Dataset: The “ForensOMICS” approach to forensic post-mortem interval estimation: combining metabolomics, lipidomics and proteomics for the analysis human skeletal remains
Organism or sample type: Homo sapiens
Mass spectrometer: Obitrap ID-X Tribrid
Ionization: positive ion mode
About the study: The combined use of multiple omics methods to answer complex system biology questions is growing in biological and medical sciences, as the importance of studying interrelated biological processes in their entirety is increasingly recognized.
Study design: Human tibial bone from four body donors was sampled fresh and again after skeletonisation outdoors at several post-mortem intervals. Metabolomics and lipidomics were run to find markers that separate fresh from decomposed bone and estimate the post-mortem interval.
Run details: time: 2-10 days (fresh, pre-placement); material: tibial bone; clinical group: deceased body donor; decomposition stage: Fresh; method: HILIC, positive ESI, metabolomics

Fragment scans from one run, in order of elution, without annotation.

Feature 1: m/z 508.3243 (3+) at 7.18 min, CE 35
130.9414:108 133.0853:585 136.4523:87 138.2141:105 168.8116:101 169.2502:115 173.4585:999 177.1113:233 180.8720:103 221.1374:178 228.1310:121 236.1021:224 238.0532:112 254.7111:119 288.3557:113 299.1652:142 339.9068:137 491.2242:137 491.4265:272 733.1806:132 915.8246:123 1433.3341:150

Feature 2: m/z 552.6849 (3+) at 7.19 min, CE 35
142.1065:200 151.6533:208 151.8842:206 157.8489:194 158.5522:216 170.9451:194 173.4580:999 173.4670:374 177.1117:579 180.6466:228 189.7888:217 216.8244:204 221.1375:331 223.6436:214 235.2873:240 243.2278:265 269.4431:245 309.1891:300 311.0583:238 442.0290:264 535.4543:329 643.4399:273

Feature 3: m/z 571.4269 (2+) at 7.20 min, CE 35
111.0942:146 113.1948:155 113.6015:149 115.1527:132 118.8365:142 133.0852:999 146.4770:191 156.0200:173 173.4561:417 173.4651:499 177.1114:464 178.1144:223 180.7874:197 213.0157:195 220.5867:213 223.5537:258 225.4279:192 258.1908:259 263.6629:195 301.9827:242 339.1677:215

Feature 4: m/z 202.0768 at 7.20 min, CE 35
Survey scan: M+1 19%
59.9143:30 73.9707:30 84.9812:38 94.0693:29 107.9664:33 133.0266:31 168.9067:34 174.1975:33 202.0770:999

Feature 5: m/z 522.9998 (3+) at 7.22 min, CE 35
133.0852:999 161.4294:166 173.4581:781 221.1376:243 227.6407:197 347.5771:240 356.6840:220 419.7841:245 428.8710:215 474.8569:214 490.4161:230 532.7736:234 875.7990:295 966.4558:234 968.5001:266 1560.1035:312

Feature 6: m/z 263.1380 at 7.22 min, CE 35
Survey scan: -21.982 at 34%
55.7999:84 62.3704:91 65.2999:88 70.0647:999 75.7758:88 90.5184:92 142.6862:83 147.3330:101 147.3418:152 147.3511:186 147.3603:197 147.3713:112 147.3806:111 147.3904:95 163.7510:88 173.4626:184 186.6097:84

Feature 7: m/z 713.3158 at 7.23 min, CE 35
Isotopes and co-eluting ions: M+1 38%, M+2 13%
86.0964:41 89.0599:43 119.0492:42 133.0863:35 136.0760:999 177.1024:40 182.0815:50 193.0975:34 197.1289:73 205.0976:59 221.0927:34 223.1085:134 225.1240:49 239.1037:70 312.1565:92 402.1682:90 429.2153:133 447.2265:147 457.2110:140 475.2210:170 489.1990:49 532.2429:208

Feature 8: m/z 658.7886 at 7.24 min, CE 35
89.0592:999 126.8480:273 133.0853:867 151.9781:358 180.0429:315 201.2577:344 416.8747:364 424.0774:329 515.8129:339 539.3328:375 596.2057:381 650.4077:371

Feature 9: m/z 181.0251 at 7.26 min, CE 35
58.0505:35 62.9287:151 65.0459:41 79.9551:128 104.9504:58 121.9764:85 122.9608:224 125.0120:42 139.9873:999 163.0032:89 178.9045:36 181.0249:256

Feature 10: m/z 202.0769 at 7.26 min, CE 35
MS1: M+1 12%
62.9410:26 65.0689:32 68.0026:29 69.0825:32 80.9917:28 140.9780:31 163.0173:36 187.0103:35 202.0768:999

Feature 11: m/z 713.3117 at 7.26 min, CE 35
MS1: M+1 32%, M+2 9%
89.0597:113 136.0760:999 137.0793:333 210.8028:100 228.7564:101 379.9155:113 418.1032:110 449.2328:123 534.2474:271 681.1662:109

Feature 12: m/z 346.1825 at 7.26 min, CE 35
60.0552:999 65.0439:56 75.0256:79 78.9216:69 93.0359:190 96.9614:76 203.9883:62 206.7565:64 304.2294:91

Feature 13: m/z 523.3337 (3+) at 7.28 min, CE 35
133.0851:360 136.0963:78 137.5467:90 143.1044:76 149.7137:77 152.1679:77 173.4583:999 177.1117:136 213.2997:92 221.1375:113 588.3676:106 706.8951:92 796.2551:170

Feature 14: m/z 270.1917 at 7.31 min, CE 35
162.7256:16 171.0758:59 173.4628:30 183.1485:27 186.7486:19 192.6148:15 199.0704:159 201.3708:16 209.2731:17 211.1432:288 242.1121:37 253.1649:87 270.1913:999

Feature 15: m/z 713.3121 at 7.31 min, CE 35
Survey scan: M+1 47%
86.0966:39 89.0598:99 119.0490:50 133.0862:53 136.0760:999 182.0812:60 197.1284:58 205.0974:58 223.1083:173 225.1235:46 239.1030:74 251.1020:48 294.1444:37 308.1254:38 312.1566:97 402.1683:95 429.2150:171 447.2260:169 457.2106:158 475.2215:166 489.1994:58 532.2425:201

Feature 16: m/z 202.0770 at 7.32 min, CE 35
72.0805:37 86.0960:65 102.0906:37 129.0593:29 132.9007:35 202.0769:999

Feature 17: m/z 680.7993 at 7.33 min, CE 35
80.9160:348 85.0794:357 87.0438:500 89.0595:719 133.0852:999 184.1819:343 352.3033:454 439.2012:608 495.2627:373 663.4523:481 673.4998:387

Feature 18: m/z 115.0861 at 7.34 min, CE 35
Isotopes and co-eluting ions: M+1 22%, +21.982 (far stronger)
50.0144:99 54.0336:148 56.0491:306 59.8921:110 67.0131:101 70.0648:223 72.0804:220 97.0754:336 110.0784:108 115.0860:999

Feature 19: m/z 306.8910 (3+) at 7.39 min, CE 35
113.8691:169 147.3419:69 147.3516:87 147.3600:115 147.3708:93 147.3799:64 165.8849:305 173.4598:135 193.8796:102 202.5350:66 221.8749:137 237.8693:143 244.5779:64 255.8801:999 278.8964:276 283.8746:442 313.3564:58 335.7267:63 483.9808:70 649.8787:79 774.6351:66 818.9872:84

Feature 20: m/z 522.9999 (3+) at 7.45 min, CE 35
133.0852:815 137.2666:418 141.6833:332 147.3382:521 147.3469:492 147.3570:754 147.3658:712 147.3743:543 147.3846:459 173.4599:999 177.1116:809 212.9102:421 338.1075:472 343.2005:425 413.0095:461 622.8397:553 629.6699:526 664.0134:474 1026.6797:550 1439.9666:497

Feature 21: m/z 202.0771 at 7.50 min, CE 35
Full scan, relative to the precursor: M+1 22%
55.0540:36 86.0960:85 90.0951:32 98.0596:57 102.0909:44 143.0808:60 202.0769:999

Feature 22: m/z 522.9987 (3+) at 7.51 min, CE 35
132.4697:85 133.0851:349 143.8322:92 144.5785:94 146.7260:105 150.0666:105 155.9868:101 173.4628:999 177.1106:184 177.5662:122 221.1363:107 243.6766:135 307.8892:119 310.3958:114 349.5266:133 371.1301:117 463.5063:121

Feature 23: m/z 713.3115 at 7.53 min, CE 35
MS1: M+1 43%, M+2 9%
91.0544:39 119.0494:45 136.0760:999 165.0551:33 177.1029:33 182.0817:70 193.0977:44 197.1290:54 205.0977:53 221.0928:38 223.1083:177 225.1241:64 239.1034:81 251.1037:45 312.1568:65 402.1681:115 429.2156:119 447.2263:105 457.2108:148 475.2208:122 489.2000:44 532.2428:220

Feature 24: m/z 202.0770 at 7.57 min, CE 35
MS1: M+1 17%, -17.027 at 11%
86.0959:61 102.0907:38 144.1813:28 153.9962:33 179.9331:32 202.0767:999

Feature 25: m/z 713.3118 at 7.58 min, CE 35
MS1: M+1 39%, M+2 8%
136.0760:999 137.0793:298 182.0816:69 197.1290:61 205.0978:46 223.1083:169 224.1117:61 225.1241:52 239.1032:61 312.1562:71 402.1679:77 403.1707:81 429.2151:51 430.2183:98 447.2257:55 448.2290:137 457.2102:63 458.2142:105 475.2202:50 476.2243:94 532.2426:68 533.2453:175

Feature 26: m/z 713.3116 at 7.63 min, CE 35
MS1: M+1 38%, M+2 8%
89.0597:116 119.0492:52 136.0760:999 137.0794:246 177.1119:57 205.0977:56 223.1087:129 224.1119:54 239.1027:59 312.1555:52 403.1707:101 429.2140:70 430.2165:56 447.2249:78 448.2283:122 457.2108:62 458.2109:78 475.2195:69 476.2235:105 490.2033:61 532.2398:87 533.2455:211

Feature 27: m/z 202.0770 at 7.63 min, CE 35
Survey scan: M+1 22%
59.9151:36 86.9111:31 87.0573:34 100.8951:30 102.0909:34 130.9850:36 202.0768:999

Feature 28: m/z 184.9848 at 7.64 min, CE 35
115.9635:51 116.9712:572 117.4165:21 117.9790:999 121.5031:25 125.9712:27 130.0678:23 134.9353:26 139.3867:25 139.9872:228 140.9949:145 143.9582:149 146.8065:23 161.9686:241 173.4560:103 173.4656:127 174.5751:29 184.9843:49

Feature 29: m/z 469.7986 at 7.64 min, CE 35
70.0647:814 87.0435:782 89.0592:999 109.9916:582

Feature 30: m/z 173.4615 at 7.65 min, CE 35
69.0331:407 70.0018:459 75.0420:342 86.0595:999 109.0631:378 114.0545:724 137.8721:424

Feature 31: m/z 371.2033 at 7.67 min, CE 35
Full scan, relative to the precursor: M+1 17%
70.0647:893 89.0592:791 172.1461:752 347.2105:999 371.2029:911

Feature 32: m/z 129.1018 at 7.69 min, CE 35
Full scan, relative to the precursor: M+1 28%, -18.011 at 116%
55.3859:35 62.8793:44 68.8422:43 70.0647:999 72.0804:47 99.4385:40 125.5152:40 129.1017:91

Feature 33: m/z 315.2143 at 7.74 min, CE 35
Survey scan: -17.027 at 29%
70.0647:311 84.9980:147 115.0860:336 140.1766:157 151.9584:166 264.8192:171 305.8091:185 315.2130:999

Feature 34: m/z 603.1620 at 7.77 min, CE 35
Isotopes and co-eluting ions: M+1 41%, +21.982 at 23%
246.0075:465 255.2325:119 340.8112:129 533.5513:128 573.1503:999

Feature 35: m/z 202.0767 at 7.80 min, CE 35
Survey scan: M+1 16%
59.9504:36 80.0100:31 91.1267:36 134.8628:31 135.9908:32 175.9543:35 202.0769:999

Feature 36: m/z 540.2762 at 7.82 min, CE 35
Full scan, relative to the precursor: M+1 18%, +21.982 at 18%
89.0593:818 104.9215:559 113.9187:532 133.0850:854 136.0794:641 152.0344:553 170.1069:578 270.1071:999 277.7563:513 327.1997:698 355.3181:678 367.6741:532 452.2133:904 499.9875:709 513.4932:555

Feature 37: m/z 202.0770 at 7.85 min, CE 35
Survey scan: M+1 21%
53.9992:27 74.9299:25 166.1589:34 202.0768:999

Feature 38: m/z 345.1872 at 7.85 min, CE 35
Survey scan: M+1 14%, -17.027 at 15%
66.0323:126 78.0802:153 80.9777:127 89.0593:190 102.9363:136 121.8995:151 172.1075:270 251.7341:139 345.1870:999

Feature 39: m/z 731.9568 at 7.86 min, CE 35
89.0598:999 133.0860:475 137.1517:189 156.8322:234 443.3766:199 522.4808:195

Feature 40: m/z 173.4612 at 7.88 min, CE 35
50.1295:434 60.0921:477 61.5329:548 69.0443:576 72.5682:465 74.4972:429 120.7897:422 147.3421:564 147.3528:653 147.3619:963 147.3709:732 147.3811:510 160.5107:428 173.4622:999

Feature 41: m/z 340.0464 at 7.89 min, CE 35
154.9377:883 163.0360:896 174.0586:714 294.8682:839 318.1943:999

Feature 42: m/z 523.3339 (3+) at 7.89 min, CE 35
133.0851:185 133.3323:139 147.4609:152 160.2948:156 173.4552:394 173.4645:999 178.3763:152 194.2042:155 196.4642:147 329.8859:179 446.1497:215 461.8832:198 488.9571:211 490.2397:220 724.9833:179 772.6837:196 774.3188:188 847.3132:194 1320.3510:244

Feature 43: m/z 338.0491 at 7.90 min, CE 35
60.1300:158 81.2747:205 82.6597:214 83.8522:191 90.2756:182 96.3707:181 120.6273:195 173.4613:999 183.3951:187 210.7426:170 274.7168:198 288.8348:195

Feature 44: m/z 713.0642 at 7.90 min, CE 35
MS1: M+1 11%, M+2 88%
88.0636:30 109.1171:26 156.9247:27 177.0442:365 179.0411:372 181.0381:102 196.0672:27 232.0445:81 283.0511:358 285.0481:999 287.0452:503 289.0421:71 336.0553:76 338.0516:263 340.0490:257 342.0448:46

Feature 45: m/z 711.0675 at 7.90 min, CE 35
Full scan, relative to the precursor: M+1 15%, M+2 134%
88.0637:67 89.0597:74 97.1107:36 133.0860:72 177.0441:468 179.0410:299 181.0374:46 230.0468:44 283.0511:750 285.0482:999 287.0452:229 336.0543:219 338.0519:370 340.0490:141 391.0555:55 404.2253:35 612.2314:33

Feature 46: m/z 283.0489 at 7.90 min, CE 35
56.5506:244 57.9677:270 66.2023:256 89.0593:999 92.5575:298 99.3769:320 130.2065:262 147.3327:318 147.3410:330 147.3504:410 147.3592:540 147.3676:408 147.4467:259 150.2778:263 173.4592:742 179.6017:248 196.8405:280 208.6941:279 249.5799:264

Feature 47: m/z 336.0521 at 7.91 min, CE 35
61.3130:153 62.0902:156 62.4596:144 75.2940:140 88.8983:145 94.8952:133 111.3707:133 123.3704:159 150.7883:151 165.4525:140 173.4513:162 173.4581:999 173.4664:428 173.4731:187 236.3493:130

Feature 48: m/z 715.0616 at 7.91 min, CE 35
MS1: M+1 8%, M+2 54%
88.0635:65 92.0359:35 177.0439:331 179.0411:531 181.0380:146 230.0475:46 232.0447:87 234.0410:32 283.0510:252 285.0481:964 287.0452:999 289.0422:269 292.7560:33 336.0546:41 338.0518:266 340.0490:435 342.0467:175 391.0547:41 393.0513:50 395.0457:36 466.7952:30 555.1087:38

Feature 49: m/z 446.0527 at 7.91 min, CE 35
71.0367:577 88.0634:691 123.1547:538 140.1238:489 176.0039:511 179.0396:999 214.0155:575 427.0132:571 435.7310:528

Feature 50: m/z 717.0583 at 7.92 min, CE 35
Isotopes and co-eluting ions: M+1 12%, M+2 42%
144.8512:57 160.0466:55 177.0441:162 179.0412:411 181.0382:345 232.0442:73 263.8346:48 283.0511:139 285.0483:615 287.0451:999 289.0422:548 291.0392:69 332.7180:57 338.0521:163 340.0492:306 342.0461:250 344.0429:108 488.8170:54 518.4215:46 563.2742:48 585.4837:56 649.1709:54

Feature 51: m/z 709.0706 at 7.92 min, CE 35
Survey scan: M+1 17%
85.0335:31 88.0635:72 174.1868:29 174.8602:29 177.0441:601 179.0411:188 194.9609:30 230.0466:71 265.0931:31 276.0434:33 283.0511:999 285.0481:637 312.9099:32 336.0548:305 338.0518:238 391.0550:38 537.3423:35 560.9061:38

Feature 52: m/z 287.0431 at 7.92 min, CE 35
78.1028:395 86.0597:999 107.9160:374 131.0807:970 178.7931:399 242.2848:460 243.8454:426 267.2092:415

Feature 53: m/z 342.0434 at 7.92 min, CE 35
83.1139:827 163.9168:999 237.0017:891 312.6994:929

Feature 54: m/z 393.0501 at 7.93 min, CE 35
89.0592:999 99.1251:846 166.8359:869 179.8280:735 243.2983:780 288.0009:739

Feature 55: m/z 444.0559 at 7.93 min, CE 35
71.0368:885 74.0571:477 86.0960:430 88.0631:999 98.0450:426 107.9936:405 114.0540:436 125.9017:418 131.0069:432 172.7897:398 172.9693:428 177.0427:883 179.0399:505 186.0952:412 207.1068:469 262.2707:490 278.8934:423

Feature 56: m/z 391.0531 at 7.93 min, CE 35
71.0368:999 88.0634:626 143.0180:496 178.1480:496 188.8426:494 259.9303:420 321.0708:515

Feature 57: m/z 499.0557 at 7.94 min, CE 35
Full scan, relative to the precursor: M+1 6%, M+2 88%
71.0366:219 73.0338:98 88.0630:283 157.1245:76 177.0428:999 179.0397:919 181.0365:204 193.1540:92 283.0486:111 285.0457:277 287.0439:102

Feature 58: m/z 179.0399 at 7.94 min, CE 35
55.0333:295 55.2005:246 62.8584:263 64.2786:266 67.1524:266 81.6924:254 96.7052:255 98.6744:327 107.6095:278 109.6303:265 138.6648:280 144.2770:239 173.4610:999

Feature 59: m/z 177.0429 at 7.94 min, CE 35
60.0141:705 70.9149:698 90.0491:640 106.0263:692 135.9261:999 153.9366:916

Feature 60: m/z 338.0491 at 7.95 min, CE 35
64.8958:693 80.9106:999 97.1266:787 205.9908:702
